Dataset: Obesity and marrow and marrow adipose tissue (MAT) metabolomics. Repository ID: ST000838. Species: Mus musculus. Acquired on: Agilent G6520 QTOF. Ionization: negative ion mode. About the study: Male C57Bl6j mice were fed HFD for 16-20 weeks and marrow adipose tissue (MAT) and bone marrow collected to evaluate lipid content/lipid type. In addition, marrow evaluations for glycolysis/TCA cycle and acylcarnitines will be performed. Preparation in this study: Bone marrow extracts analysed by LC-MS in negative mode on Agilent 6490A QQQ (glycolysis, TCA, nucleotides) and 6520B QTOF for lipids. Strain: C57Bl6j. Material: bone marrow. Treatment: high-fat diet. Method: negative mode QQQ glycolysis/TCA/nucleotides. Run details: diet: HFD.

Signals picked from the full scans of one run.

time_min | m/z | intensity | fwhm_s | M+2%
14.80 | 228.100 | 1.3e3 | 28 | -
14.81 | 467.037 | 3.0e3 | 13 | -
14.81 | 695.083 | 2.4e3 | 23 | -
14.81 | 423.973 | 1.8e3 | 39 | -
14.81 | 504.998 | 1.7e3 | 14 | -
14.81 | 774.122 | 1.5e3 | 13 | -
14.81 | 749.011 | 1.4e3 | 25 | -
14.81 | 154.916 | 1.4e3 | 20 | -
14.81 | 856.168 | 1.3e3 | 19 | -
14.81 | 850.032 | 1.3e3 | 13 | -
14.81 | 771.006 | 1.3e3 | 22 | -
14.83 | 790.097 | 4.3e3 | 12 | 25
14.83 | 518.988 | 3.1e3 | 13 | -
14.83 | 802.957 | 2.0e3 | 27 | -
14.83 | 556.944 | 1.9e3 | 13 | -
14.83 | 540.969 | 1.6e3 | 15 | -
14.83 | 220.958 | 1.5e3 | 11 | -
14.83 | 503.011 | 1.2e3 | 12 | -
14.85 | 441.942 | 3.2e3 | 43 | -
14.85 | 457.920 | 3.1e3 | 39 | -
14.85 | 520.976 | 2.8e3 | 13 | -
14.85 | 784.989 | 2.5e3 | 31 | 95
14.85 | 828.052 | 2.2e3 | 14 | -
14.85 | 713.055 | 2.1e3 | 24 | -
14.85 | 143.047 | 1.7e3 | 28 | -
14.85 | 459.943 | 1.7e3 | 29 | -
14.85 | 420.963 | 1.6e3 | 43 | -
14.86 | 309.079 | 4.0e3 | 32 | -
14.86 | 368.014 | 1.6e3 | 39 | -
14.86 | 812.081 | 1.5e3 | 13 | -
14.86 | 558.937 | 1.4e3 | 10 | -
14.86 | 769.014 | 1.4e3 | 27 | -
14.88 | 289.116 | 3.3e3 | 10 | -
14.88 | 288.068 | 3.2e3 | 30 | -
14.88 | 491.899 | 3.1e3 | 39 | -
14.88 | 712.059 | 2.0e3 | 24 | -
14.88 | 515.873 | 2.0e3 | 48 | -
14.88 | 402.994 | 1.8e3 | 14 | -
14.88 | 405.979 | 1.4e3 | 36 | -
14.88 | 177.036 | 1.3e3 | 30 | -
14.90 | 386.018 | 2.4e3 | 43 | -
14.90 | 402.996 | 1.6e3 | 38 | -
14.90 | 860.916 | 1.2e3 | 30 | -
14.91 | 477.916 | 4.0e3 | 46 | -
14.91 | 418.970 | 2.3e3 | 37 | -
14.91 | 529.857 | 1.4e3 | 34 | -
14.91 | 505.276 | 1.4e3 | 15 | -
14.93 | 493.892 | 3.6e3 | 44 | 55
14.93 | 513.882 | 1.7e3 | 45 | -
14.93 | 515.284 | 1.5e3 | 25 | -
14.96 | 515.878 | 2.1e3 | 6 | -
14.96 | 461.938 | 1.8e3 | 50 | -
14.98 | 531.851 | 1.6e3 | 44 | -
15.00 | 475.926 | 2.9e3 | 39 | -
15.00 | 479.911 | 1.7e3 | 11 | -
15.00 | 499.898 | 1.4e3 | 39 | -
15.01 | 497.899 | 1.2e3 | 46 | -
15.03 | 553.847 | 1.3e3 | 43 | -
15.05 | 488.280 | 1.6e3 | 34 | -
15.06 | 489.277 | 2.3e3 | 57 | -
15.16 | 459.943 | 1.3e3 | 18 | -
15.23 | 236.914 | 1.4e3 | 30 | -
15.24 | 284.269 | 3.4e3 | 434 | -
15.29 | 154.915 | 1.5e3 | 11 | -
15.33 | 278.849 | 1.5e3 | 39 | -
15.33 | 352.783 | 1.3e3 | 24 | -
15.39 | 310.795 | 1.6e3 | 42 | -
15.39 | 644.320 | 1.5e3 | 12 | -
15.43 | 282.253 | 2.0e3 | 518 | -
15.46 | 135.033 | 1.4e3 | 18 | -
15.48 | 505.276 | 1.2e3 | 12 | -
15.51 | 678.097 | 2.5e3 | 9 | 17
15.53 | 507.035 | 2.9e3 | 20 | -
15.54 | 523.009 | 2.9e3 | 22 | 29
15.54 | 319.568 | 1.8e3 | 9 | -
15.54 | 701.983 | 1.3e3 | 15 | -
15.56 | 199.968 | 3.8e3 | 26 | -
15.56 | 259.968 | 1.6e3 | 6 | -
15.56 | 468.847 | 1.5e3 | 24 | -
15.56 | 434.909 | 1.3e3 | 23 | -
15.56 | 315.888 | 1.3e3 | 25 | -
15.56 | 686.010 | 1.3e3 | 15 | -
15.56 | 362.959 | 1.2e3 | 20 | -
15.58 | 215.942 | 5.0e3 | 25 | -
15.58 | 217.989 | 4.7e3 | 22 | -
15.58 | 394.913 | 4.5e3 | 19 | -
15.58 | 469.079 | 2.9e3 | 15 | -
15.58 | 275.945 | 1.9e3 | 24 | -
15.58 | 539.951 | 1.7e3 | 13 | -
15.58 | 855.914 | 1.6e3 | 12 | -
15.58 | 593.878 | 1.4e3 | 17 | -
15.58 | 360.973 | 1.3e3 | 19 | -
15.59 | 219.978 | 3.1e3 | 15 | -
15.59 | 416.964 | 2.9e3 | 18 | -
15.59 | 303.234 | 2.5e3 | 190 | -
15.59 | 323.079 | 2.2e3 | 17 | -
15.59 | 664.028 | 1.8e3 | 14 | -
15.59 | 801.983 | 1.5e3 | 10 | -
15.59 | 535.919 | 1.5e3 | 16 | -
15.59 | 817.959 | 1.5e3 | 10 | -
15.59 | 335.965 | 1.3e3 | 26 | -
15.61 | 392.920 | 6.1e3 | 20 | -
15.61 | 638.983 | 5.5e3 | 12 | 23
15.61 | 676.939 | 5.1e3 | 13 | 29
15.61 | 376.947 | 5.0e3 | 20 | -
15.61 | 623.009 | 3.7e3 | 11 | 18
15.61 | 644.991 | 3.1e3 | 13 | -
15.61 | 557.918 | 2.8e3 | 16 | -
15.61 | 839.941 | 2.7e3 | 12 | 27
15.61 | 295.964 | 2.1e3 | 11 | -
15.61 | 539.947 | 1.9e3 | 12 | -
15.61 | 823.967 | 1.6e3 | 12 | -
15.61 | 309.092 | 1.3e3 | 21 | -
15.63 | 257.937 | 4.4e3 | 30 | -
15.63 | 571.896 | 3.1e3 | 17 | -
15.63 | 573.892 | 2.4e3 | 16 | -
15.63 | 241.961 | 2.3e3 | 14 | -
15.63 | 436.903 | 1.9e3 | 15 | -
15.63 | 295.890 | 1.9e3 | 21 | -
15.63 | 519.946 | 1.8e3 | 16 | -
15.63 | 414.903 | 1.3e3 | 23 | -
15.64 | 177.968 | 5.6e3 | 21 | -
15.64 | 161.994 | 3.1e3 | 20 | -
15.64 | 400.991 | 2.9e3 | 16 | -
15.64 | 142.017 | 2.4e3 | 19 | -
15.64 | 279.918 | 1.8e3 | 15 | -
15.64 | 340.995 | 1.5e3 | 14 | -
15.66 | 555.922 | 3.9e3 | 16 | -
15.66 | 466.016 | 3.2e3 | 14 | -
15.66 | 541.944 | 1.5e3 | 18 | -
15.66 | 698.920 | 1.5e3 | 14 | -
15.66 | 631.846 | 1.3e3 | 19 | -
15.68 | 334.075 | 1.5e3 | 19 | -
15.69 | 378.937 | 3.6e3 | 20 | -
15.69 | 450.879 | 1.9e3 | 25 | -
15.69 | 259.963 | 1.4e3 | 11 | -
15.71 | 452.871 | 2.0e3 | 25 | -
15.73 | 357.947 | 1.5e3 | 26 | -
15.73 | 259.960 | 1.4e3 | 10 | -
15.73 | 135.034 | 1.4e3 | 7 | -
15.74 | 309.861 | 1.6e3 | 31 | -
15.74 | 470.258 | 1.5e3 | 126 | -
15.76 | 295.960 | 1.8e3 | 10 | -
15.76 | 515.286 | 1.2e3 | 23 | -
15.77 | 487.284 | 3.5e3 | 143 | -
15.77 | 233.934 | 1.3e3 | 30 | -
15.79 | 529.294 | 1.2e3 | 26 | -
15.81 | 333.905 | 1.9e3 | 29 | -
15.82 | 119.036 | 1.5e3 | 57 | -
15.82 | 349.877 | 1.4e3 | 32 | -
15.84 | 488.278 | 1.4e3 | 25 | -
15.87 | 411.687 | 5.3e3 | 9 | -
15.87 | 491.732 | 2.1e3 | 10 | -
15.87 | 862.334 | 1.2e3 | 10 | -
15.91 | 154.943 | 1.3e3 | 20 | -
15.92 | 294.820 | 1.3e3 | 5 | -
15.94 | 220.888 | 3.1e3 | 82 | -
15.94 | 854.394 | 1.3e3 | 9 | -
15.97 | 249.976 | 2.0e3 | 79 | -
16.06 | 294.822 | 1.4e3 | 51 | -
16.39 | 259.131 | 3.5e3 | 13 | -
16.39 | 407.282 | 1.3e3 | 57 | -
16.47 | 328.060 | 5.9e3 | 5 | -
16.47 | 151.026 | 4.3e3 | 4 | -
16.47 | 92.929 | 3.1e3 | 4 | -
16.47 | 135.035 | 2.0e3 | 15 | -
16.47 | 94.925 | 1.6e3 | 4 | -
16.47 | 319.228 | 1.4e3 | 4 | -
16.47 | 401.993 | 1.3e3 | 6 | -
16.49 | 162.839 | 2.3e3 | 28 | -
16.49 | 316.099 | 1.9e3 | 9 | -
16.50 | 138.942 | 1.8e3 | 57 | -
16.50 | 204.913 | 1.7e3 | 80 | -
16.52 | 110.899 | 2.8e3 | 88 | -
16.54 | 108.902 | 3.7e3 | 88 | -
16.54 | 160.842 | 2.6e3 | 18 | -
16.54 | 429.967 | 2.3e3 | 16 | 61
16.54 | 358.032 | 2.1e3 | 14 | -
16.55 | 413.992 | 2.5e3 | 18 | 64
16.55 | 197.808 | 2.5e3 | 30 | -
16.55 | 195.811 | 2.1e3 | 20 | -
16.57 | 245.114 | 5.4e3 | 20 | -
16.57 | 399.046 | 1.4e3 | 8 | -
16.59 | 231.100 | 2.4e3 | 10 | -
16.59 | 400.120 | 1.8e3 | 9 | -
16.59 | 357.035 | 1.8e3 | 16 | -
16.59 | 259.935 | 1.3e3 | 48 | -
16.62 | 217.084 | 4.1e3 | 14 | -
16.64 | 470.257 | 1.5e3 | 16 | -
16.65 | 293.115 | 6.3e3 | 18 | -
16.65 | 203.068 | 2.2e3 | 13 | -
16.69 | 286.913 | 1.3e3 | 16 | -
16.70 | 275.092 | 3.7e3 | 8 | -
16.70 | 379.998 | 3.2e3 | 10 | -
16.70 | 247.042 | 3.1e3 | 142 | -
16.70 | 401.983 | 1.9e3 | 9 | -
16.70 | 325.023 | 1.5e3 | 13 | -
16.72 | 417.958 | 3.1e3 | 9 | -
16.72 | 300.040 | 2.7e3 | 9 | -
16.72 | 243.062 | 2.6e3 | 8 | -
